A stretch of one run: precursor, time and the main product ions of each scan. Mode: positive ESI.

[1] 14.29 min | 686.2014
221.084 (50); 239.095 (124); 240.096 (69); 241.092 (53); 299.062 (42); 300.062 (41); 355.070 (160); 356.071 (241); 357.068 (244); 358.068 (203); 359.029 (73); 360.029 (91); 361.027 (107); 362.027 (74); 429.089 (254); 430.090 (659); 431.087 (780); 432.087 (999)

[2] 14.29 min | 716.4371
89.024 (357); 105.069 (481); 133.115 (839); 177.105 (443); 225.137 (999); 251.017 (299); 309.202 (428); 311.048 (166); 357.011 (172); 443.176 (187); 447.338 (212); 463.189 (156); 523.346 (210); 552.471 (166); 593.494 (160); 595.225 (384); 596.509 (170); 699.446 (509)

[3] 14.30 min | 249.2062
56.956 (200); 58.955 (999); 86.984 (12); 129.084 (15); 146.857 (30); 220.889 (10); 230.975 (19); 238.801 (24)

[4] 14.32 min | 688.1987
223.066 (342); 224.921 (224); 227.063 (184); 342.998 (220); 357.119 (293); 358.093 (358); 358.986 (734); 360.950 (529); 362.028 (380); 362.991 (439); 363.860 (215); 431.076 (326); 431.954 (313); 432.314 (211); 433.071 (999); 433.913 (263); 434.320 (299); 435.086 (588)

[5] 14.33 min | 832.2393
88.953 (111); 133.067 (133); 159.001 (172); 239.899 (110); 280.957 (125); 283.066 (200); 285.045 (190); 299.113 (298); 355.062 (999); 355.439 (308); 359.116 (124); 362.914 (172); 368.878 (211); 408.009 (113); 415.161 (182); 429.167 (142); 431.079 (116); 804.775 (108)

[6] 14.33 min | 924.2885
221.116 (215); 225.110 (308); 280.934 (286); 299.163 (736); 339.089 (230); 341.176 (275); 355.045 (999); 356.200 (425); 357.220 (540); 358.883 (665); 372.112 (376); 373.115 (632); 416.026 (212); 428.976 (328); 431.001 (278); 446.070 (266); 509.053 (223); 623.764 (210)

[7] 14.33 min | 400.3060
72.927 (55); 89.007 (259); 121.006 (48); 133.009 (311); 164.915 (270); 191.059 (123); 227.043 (61); 233.173 (80); 271.136 (999); 297.715 (43); 300.338 (59); 315.042 (66); 327.055 (59); 340.062 (84); 341.266 (53); 355.399 (102); 382.315 (136); 383.309 (179)

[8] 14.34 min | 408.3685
71.004 (104); 89.038 (369); 104.999 (105); 130.161 (69); 131.039 (110); 133.081 (316); 151.076 (90); 177.156 (73); 183.085 (187); 195.207 (999); 228.970 (47); 257.136 (70); 286.990 (66); 311.085 (55); 315.286 (108); 373.191 (63); 391.356 (284); 391.674 (59)

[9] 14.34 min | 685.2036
221.058 (206); 222.076 (132); 224.993 (153); 342.051 (163); 343.032 (199); 343.998 (177); 355.078 (226); 356.108 (361); 357.079 (364); 358.040 (419); 359.023 (303); 359.991 (376); 360.985 (521); 362.034 (260); 429.134 (208); 430.078 (591); 431.050 (783); 432.114 (999)

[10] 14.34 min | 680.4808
227.105 (11); 341.025 (27); 438.956 (15); 439.369 (41); 439.981 (13); 495.268 (327); 550.438 (18); 551.372 (692); 552.016 (12); 552.485 (13); 606.831 (36); 607.446 (793); 608.672 (22); 645.493 (14); 662.783 (13); 663.515 (999); 664.428 (38)

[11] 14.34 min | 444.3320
89.046 (155); 101.111 (36); 128.881 (46); 133.072 (187); 146.880 (88); 165.099 (187); 176.967 (69); 183.117 (32); 184.896 (61); 203.035 (111); 209.165 (91); 269.044 (112); 277.334 (68); 287.002 (47); 315.173 (999); 321.087 (34); 427.307 (918); 444.326 (229)

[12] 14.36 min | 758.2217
221.042 (83); 248.919 (92); 251.145 (82); 266.900 (116); 281.011 (999); 298.919 (98); 341.193 (85); 355.069 (354); 415.069 (264); 429.133 (712); 498.842 (116); 503.118 (578); 554.106 (131); 575.071 (81); 713.795 (100); 740.189 (148); 740.665 (82); 741.329 (86)

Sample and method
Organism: Komagataella phaffii
Instrument: Orbitrap ID-X
Preparation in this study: Reverse phase Acquity HSS T3 column (2.1x150 mm, 1.8 um), ACN/water and IPA/ACN with ammonium formate and formic acid, 23 min gradient; Orbitrap ID-X, positive mode, MSn with ion trap MS3.
This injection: material: yeast cells; method: reverse phase, positive mode, MSn (MS3) on Orbitrap ID-X
Data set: Komagataella phaffii lipids RP IDX
